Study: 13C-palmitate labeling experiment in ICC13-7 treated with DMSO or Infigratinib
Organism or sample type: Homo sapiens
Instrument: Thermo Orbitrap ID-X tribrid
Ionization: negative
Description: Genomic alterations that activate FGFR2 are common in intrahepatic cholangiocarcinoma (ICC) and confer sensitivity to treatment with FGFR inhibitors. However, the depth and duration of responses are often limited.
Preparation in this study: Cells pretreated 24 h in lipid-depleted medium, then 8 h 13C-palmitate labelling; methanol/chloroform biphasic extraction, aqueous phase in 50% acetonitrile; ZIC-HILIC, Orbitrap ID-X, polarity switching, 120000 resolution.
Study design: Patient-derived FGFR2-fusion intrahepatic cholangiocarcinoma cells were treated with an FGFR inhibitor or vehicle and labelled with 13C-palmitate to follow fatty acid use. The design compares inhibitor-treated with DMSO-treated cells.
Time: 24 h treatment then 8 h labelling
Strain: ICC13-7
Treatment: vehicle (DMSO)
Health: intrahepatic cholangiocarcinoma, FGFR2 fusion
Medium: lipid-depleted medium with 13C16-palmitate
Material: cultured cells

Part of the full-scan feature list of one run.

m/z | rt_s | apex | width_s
562.798 | 1240 | 1.6e5 | 32
366.844 | 1240 | 1.5e5 | 28
383.856 | 1240 | 1.3e5 | 33
122.967 | 1241 | 1.8e6 | 5
162.960 | 1241 | 6.8e5 | 5
138.942 | 1242 | 5.4e5 | 6
100.002 | 1242 | 3.2e5 | 4
178.934 | 1242 | 3.2e5 | 4
246.904 | 1242 | 1.1e5 | 42
160.949 | 1243 | 8.5e5 | 12
116.960 | 1243 | 3.0e5 | 5
100.002 | 1245 | 3.9e5 | 5
165.973 | 1245 | 3.8e5 | 7
178.934 | 1245 | 2.9e5 | 5
140.978 | 1245 | 2.6e5 | 7
162.961 | 1245 | 2.3e5 | 7
220.887 | 1245 | 1.9e5 | 33
166.958 | 1245 | 1.1e6 | 5
116.960 | 1245 | 8.7e5 | 9
188.939 | 1245 | 8.6e5 | 9
138.941 | 1245 | 5.2e5 | 9
134.973 | 1245 | 1.4e5 | 9
244.906 | 1247 | 1.8e6 | 9
375.869 | 1247 | 4.1e5 | 30
397.864 | 1247 | 2.2e5 | 44
221.940 | 1247 | 1.7e5 | 35
162.960 | 1248 | 7.7e5 | 5
100.985 | 1248 | 6.0e5 | 9
94.981 | 1249 | 1.5e6 | 7
355.873 | 1249 | 1.1e6 | 47
287.912 | 1249 | 1.5e5 | 32
405.851 | 1249 | 1.0e5 | 18
144.975 | 1250 | 1.5e6 | 5
160.949 | 1250 | 7.5e5 | 11
165.973 | 1250 | 4.3e5 | 7
134.973 | 1250 | 1.5e5 | 7
175.043 | 1250 | 1.5e5 | 14
628.770 | 1251 | 2.9e5 | 49
166.959 | 1251 | 2.8e5 | 7
431.868 | 1251 | 2.0e5 | 42
